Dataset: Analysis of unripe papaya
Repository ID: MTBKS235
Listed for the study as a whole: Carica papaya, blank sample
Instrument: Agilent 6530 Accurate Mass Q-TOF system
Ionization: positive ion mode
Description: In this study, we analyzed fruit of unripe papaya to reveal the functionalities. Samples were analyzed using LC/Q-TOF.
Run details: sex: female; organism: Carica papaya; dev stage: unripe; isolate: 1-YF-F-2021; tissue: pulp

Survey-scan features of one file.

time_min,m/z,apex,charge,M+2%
34.85,352.314,2.0e3,-,-
34.85,251.045,1.9e3,-,-
34.87,268.261,1.7e3,-,-
34.87,228.194,2.6e3,-,-
34.87,419.472,2.1e3,-,-
34.87,281.156,1.7e3,-,-
34.88,357.240,4.8e3,-,-
34.88,521.379,1.6e3,-,-
34.88,193.128,2.0e3,-,-
34.88,283.170,1.7e3,-,-
34.88,245.116,1.6e3,-,-
34.89,427.367,2.7e3,-,-
34.89,137.059,2.2e3,-,-
34.89,644.475,1.8e3,-,-
34.90,448.348,3.1e3,-,-
34.90,343.208,2.5e3,-,-
34.91,172.097,2.6e3,-,-
34.92,226.179,1.6e3,-,-
34.93,449.344,1.7e3,-,-
34.94,687.832,1.7e3,-,-
34.94,403.230,2.5e3,-,-
34.95,256.261,4.3e3,-,-
34.95,438.375,3.3e3,-,-
34.96,228.195,2.7e3,-,-
34.97,477.363,1.9e3,-,-
34.98,171.147,2.9e3,-,-
34.98,375.055,1.9e3,1,-
34.99,530.437,2.9e3,-,-
34.99,373.059,2.6e3,-,-
34.99,457.269,1.6e3,-,-
35.00,427.372,2.6e3,-,-
35.01,394.348,4.6e3,-,-
35.01,151.096,1.9e3,-,-
35.01,673.822,1.7e3,-,-
35.01,333.297,1.9e3,-,-
35.02,130.158,2.2e3,-,-
35.02,261.108,1.9e3,-,-
35.02,450.354,2.7e3,-,-
35.04,361.039,1.7e3,1,-
35.04,658.484,2.2e3,-,-
35.04,452.320,2.0e3,-,-
35.05,350.323,5.5e3,-,-
35.05,366.404,1.7e3,1,-
35.05,163.130,3.7e3,-,-
35.06,441.300,2.0e3,-,-
35.07,537.353,2.1e3,1,-
35.09,306.296,1.8e3,-,-
35.09,419.474,2.0e3,-,-
35.09,452.325,1.7e3,-,-
35.11,289.270,2.1e3,-,-
35.11,441.305,1.9e3,-,-
35.11,130.050,1.8e3,-,-
35.12,107.070,3.3e3,-,-
35.13,419.473,2.1e3,-,-
35.14,452.330,1.7e3,-,-
35.14,130.049,1.7e3,-,-
35.15,673.488,2.7e3,-,-
35.16,366.406,1.7e3,-,-
35.16,312.361,2.2e3,-,-
35.18,580.766,2.1e3,-,-
35.20,644.476,1.7e3,-,-
35.20,546.482,4.0e3,-,-
35.20,361.041,1.6e3,-,-
35.21,289.268,1.6e3,-,-
35.21,419.470,2.5e3,-,-
35.21,521.376,2.1e3,-,-
35.22,673.154,2.4e3,-,-
35.23,399.235,3.1e3,-,-
35.24,511.513,1.7e3,-,-
35.24,441.299,2.3e3,-,-
35.24,172.096,1.7e3,-,-
35.26,658.483,2.4e3,-,-
35.26,279.157,4.0e3,-,-
35.26,580.769,1.9e3,1,-
35.27,441.306,1.7e3,-,-
35.28,427.371,2.7e3,-,-
35.30,427.367,2.3e3,-,-
35.33,458.288,2.0e3,-,-
35.33,452.320,1.8e3,-,-
35.34,498.292,5.3e3,-,-
35.34,437.188,2.6e3,-,-
35.34,150.025,2.6e3,-,-
35.34,312.359,2.4e3,-,-
35.34,443.284,2.1e3,-,-
35.34,628.375,1.6e3,-,-
35.35,296.126,2.7e3,1,-
35.35,101.070,2.4e3,-,-
35.35,442.271,2.1e3,-,-
35.37,59.060,3.0e3,-,-
35.40,403.230,1.8e3,-,-
35.43,350.323,1.7e3,-,-
35.43,405.285,1.7e3,-,-
35.43,452.325,1.6e3,-,-
35.44,427.371,2.5e3,-,-
35.44,580.766,2.4e3,-,-
35.44,644.139,1.6e3,-,-
35.46,172.096,1.8e3,-,-
35.47,427.366,2.5e3,-,-
35.47,760.215,1.6e3,-,-
35.48,172.098,2.0e3,-,-
